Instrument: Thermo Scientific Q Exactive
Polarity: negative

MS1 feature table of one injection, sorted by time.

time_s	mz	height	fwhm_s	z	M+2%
421	597.495	2.4e5	12	-	-
421	159.086	8.6e5	18	-	-
421	159.025	4.7e5	11	-	-
421	145.070	4.4e5	19	-	-
421	164.012	3.2e5	10	-	-
421	659.998	3.0e5	11	-	-
421	766.670	2.6e5	10	-	-
421	433.492	2.6e5	67	-	-
421	595.498	2.1e5	24	-	-
422	803.337	2.4e5	11	-	-
422	946.009	2.4e5	18	-	-
422	203.043	3.8e5	12	-	-
422	659.332	3.0e5	15	-	-
422	147.049	3.0e5	12	-	-
422	146.046	2.9e5	14	-	-
422	139.043	2.6e5	10	-	-
422	606.329	2.4e5	7	-	-
422	465.305	2.3e5	8	-	-
423	144.030	8.4e5	17	-	-
423	102.020	4.3e5	14	-	-
423	137.001	3.0e5	6	-	-
423	105.019	2.5e5	15	-	-
423	165.032	2.2e5	6	-	-
423	223.038	2.8e5	8	-	-
423	596.496	2.7e5	16	-	-
423	94.991	2.8e5	13	-	-
424	198.954	4.6e5	10	-	-
424	144.067	4.9e5	13	-	-
425	143.071	1.8e6	10	-	-
425	157.051	3.5e5	26	-	-
425	90.011	2.2e5	17	-	-
425	208.061	2.7e5	8	-	-
425	200.932	2.3e5	13	-	-
426	159.066	7.8e5	39	-	-
426	117.056	4.2e5	35	-	-
426	108.902	3.0e5	19	-	-
426	87.009	1.6e6	31	-	-
426	146.867	1.1e6	12	-	-
426	144.870	9.5e5	13	-	-
426	77.015	7.6e5	29	-	-
426	185.082	2.4e5	30	-	-
426	88.004	8.3e5	24	-	-
426	216.981	6.4e5	9	-	-
426	127.040	6.3e5	22	-	-
426	173.082	5.3e5	20	-	-
426	110.899	2.1e5	24	-	-
427	317.162	8.2e5	7	1	-
427	187.098	5.9e5	26	-	-
427	330.919	4.4e5	9	1	-
427	148.864	3.4e5	12	-	-
427	252.942	3.1e5	9	-	-
427	171.066	3.1e5	30	-	-
427	137.024	2.8e5	60	-	-
427	96.922	8.8e5	19	-	-
427	130.889	3.7e5	8	-	-
427	112.040	2.6e5	24	-	-
427	106.041	2.6e5	2	-	-
427	213.077	2.1e5	29	-	-
427	130.957	8.4e5	276	-	-
427	99.009	5.3e5	6	-	-
427	74.024	3.6e5	4	-	-
428	208.935	9.3e5	4	-	-
428	168.832	2.9e5	5	-	-
428	142.999	2.0e6	5	-	-
428	164.840	1.6e6	6	-	-
428	231.087	4.1e5	16	-	-
428	210.932	4.1e5	4	-	-
428	167.066	4.0e5	31	-	-
428	227.093	4.0e5	10	-	-
428	174.964	2.7e5	4	-	-
428	166.835	6.7e5	5	-	-
428	157.908	4.4e5	6	-	-
428	220.971	2.4e5	7	-	-
429	162.842	1.7e6	6	-	-
429	204.043	9.8e5	7	1	-
429	263.114	2.7e5	6	-	-
429	168.914	2.6e5	12	-	-
429	122.061	2.2e5	7	-	-
429	256.119	2.1e5	8	-	-
429	256.040	8.0e5	6	1	-
429	150.056	6.7e5	11	-	-
429	284.268	6.4e5	37	-	-
429	155.911	5.3e5	6	-	-
429	247.082	4.2e5	11	-	-
429	90.019	4.1e5	34	-	-
429	327.993	3.4e5	6	-	-
429	217.072	3.4e5	12	-	-
429	175.025	2.7e5	11	-	-
429	329.990	2.5e5	7	-	-
429	118.051	2.5e5	32	-	-
429	191.020	5.9e5	10	-	-
429	203.056	2.5e5	14	-	-
430	257.103	2.6e5	14	-	-
430	118.970	7.8e5	24	-	-
430	74.024	3.8e5	3	-	-
430	206.040	3.0e5	8	-	-
430	150.887	2.4e5	15	-	-
430	243.062	1.3e6	12	1	-
430	261.055	7.4e5	7	1	-
430	235.072	4.7e5	5	-	-
430	319.140	3.8e5	10	-	-
430	152.884	2.6e5	13	-	-
430	227.087	2.4e5	37	-	-
431	166.051	3.2e5	25	-	-
431	272.035	3.1e5	6	-	-
431	259.119	2.3e5	16	-	-
431	273.067	8.2e5	6	-	-
431	121.944	3.0e5	43	-	-
431	293.014	2.2e5	6	-	-
432	132.012	2.0e6	14	-	-
432	214.072	9.6e5	6	-	-
432	309.043	9.0e5	6	-	-
432	119.947	7.4e5	45	-	-
432	94.965	6.5e5	24	-	-
432	224.068	5.9e5	10	-	-
432	98.025	5.7e5	24	-	-
432	173.009	5.1e5	16	-	-
432	322.077	4.9e5	6	-	-
432	184.927	4.2e5	8	-	-
432	311.040	3.6e5	6	-	-
432	132.954	3.6e5	27	-	-
432	234.048	3.2e5	12	-	-
432	339.123	2.8e5	7	-	-
432	148.040	2.6e5	14	-	-
432	299.187	2.5e5	10	-	-
432	281.043	2.4e5	10	-	-
432	228.088	2.1e5	8	-	-
432	167.989	2.0e5	13	-	-
432	258.055	1.2e6	11	1	-
432	294.032	8.5e5	10	-	-
432	257.176	8.3e5	9	1	-
432	215.056	8.2e5	7	1	-
432	97.029	7.9e5	8	-	-
432	101.061	7.1e5	107	-	-
432	111.020	5.4e5	23	-	-
432	171.103	4.5e5	68	-	-
432	228.009	4.1e5	13	-	-
432	296.029	3.7e5	9	-	-
432	250.049	3.4e5	5	-	-
432	194.046	3.2e5	11	-	-
432	217.108	2.8e5	31	-	-
432	161.045	2.8e5	18	-	-
432	105.038	2.7e5	38	-	-
432	243.087	2.7e5	18	-	-
432	195.007	2.6e5	6	-	-
432	243.124	2.3e5	22	-	-
432	245.067	2.3e5	14	-	-
432	297.032	2.2e5	6	-	-
432	287.187	2.1e5	8	-	-
432	182.930	9.7e5	8	-	-
432	173.004	4.7e5	13	-	-
432	229.072	4.5e5	15	-	-
432	111.009	3.6e5	17	-	-
432	192.030	2.9e5	10	-	-
432	135.045	2.4e5	155	-	-
433	112.988	2.6e5	15	-	-
433	175.061	2.6e5	11	-	-
433	145.016	2.1e5	5	-	-
433	226.012	1.1e6	15	-	-
433	221.034	9.1e5	13	-	-
433	99.009	8.0e5	22	-	-
433	187.061	5.8e5	22	-	-
433	183.061	3.3e5	26	-	-
433	218.034	2.5e5	11	-	-
433	307.062	2.3e5	8	-	-
433	268.997	2.3e5	18	-	-
433	200.093	2.3e5	9	-	-
433	98.967	1.8e6	25	-	-
433	219.087	4.1e5	13	-	-
433	201.077	3.4e5	24	-	-
433	225.017	2.7e5	6	-	-
433	85.029	9.5e5	13	-	-
433	273.171	8.5e5	9	-	-
433	157.087	4.6e5	19	-	-
433	74.024	3.9e5	2	-	-
433	253.032	3.0e5	13	-	-
433	131.071	2.6e5	53	-	-
433	194.956	2.4e5	24	-	-
434	306.058	2.0e6	9	-	-
434	366.142	6.8e5	6	-	-
434	279.233	4.3e5	37	-	-
434	303.233	3.8e5	49	-	-
434	227.202	3.0e5	155	-	-
434	135.895	2.8e5	21	-	-
434	285.171	2.5e5	14	-	-
434	151.040	3.1e5	21	-	-
435	209.949	1.5e6	9	1	15
435	195.030	1.4e6	11	-	-
435	192.959	6.9e5	30	-	-
435	246.056	4.1e5	22	-	-
435	91.031	3.4e5	6	-	-
436	243.082	2.3e5	26	-	-
436	136.052	2.3e5	28	-	-
436	329.085	1.5e6	14	-	-
436	259.155	4.0e5	22	1	-
436	74.024	3.8e5	3	-	-
436	303.083	2.5e5	12	-	-
437	243.160	1.7e6	11	-	-
437	632.301	3.2e5	15	1	-
437	321.051	2.1e5	12	-	-
